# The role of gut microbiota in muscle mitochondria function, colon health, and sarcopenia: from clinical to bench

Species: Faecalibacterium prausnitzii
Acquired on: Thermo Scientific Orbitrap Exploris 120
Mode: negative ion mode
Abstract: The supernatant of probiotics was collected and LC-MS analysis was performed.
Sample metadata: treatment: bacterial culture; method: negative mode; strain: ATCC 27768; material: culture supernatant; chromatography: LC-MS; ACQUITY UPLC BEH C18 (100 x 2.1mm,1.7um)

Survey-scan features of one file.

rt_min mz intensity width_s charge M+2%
4.39 283.3 2.7e5 28 - -
4.39 273.0 2.3e5 4 - -
4.39 383.1 2.2e5 3 - -
4.39 169.0 2.2e5 4 - -
4.39 318.1 1.8e5 6 - -
4.39 549.8 1.8e5 4 - -
4.39 365.6 1.6e5 4 - -
4.39 767.3 1.5e5 4 - -
4.39 505.7 1.4e5 3 - -
4.39 363.1 1.4e5 3 - -
4.39 441.1 1.3e5 5 - -
4.40 645.2 1.4e6 3 1 -
4.40 407.0 9.3e5 3 - -
4.40 155.0 5.9e5 6 - -
4.40 391.0 4.5e5 3 - -
4.40 289.0 4.1e5 3 - -
4.40 217.0 2.9e5 9 - -
4.40 227.0 2.7e5 4 - -
4.40 409.0 1.5e5 3 - -
4.41 296.0 8.8e5 5 - -
4.41 410.7 5.8e5 3 - -
4.41 255.2 5.3e5 28 - -
4.41 590.3 3.5e5 3 1 -
4.41 99.0 2.9e5 7 - -
4.41 457.0 2.8e5 3 - -
4.41 298.0 2.7e5 5 - -
4.41 822.3 1.8e5 3 - -
4.41 313.5 1.7e5 5 - -
4.41 411.2 1.6e5 7 - -
4.41 571.2 1.5e5 3 - -
4.41 185.0 1.5e5 3 - -
4.41 610.8 1.4e5 6 - -
4.41 555.7 1.4e5 3 - -
4.42 597.2 1.0e6 5 1 -
4.42 292.9 7.4e5 5 - -
4.42 158.9 4.6e5 6 - -
4.42 402.2 3.4e5 4 - -
4.42 314.9 3.2e5 7 - -
4.42 555.2 1.7e5 3 - -
4.42 643.2 1.6e5 3 - -
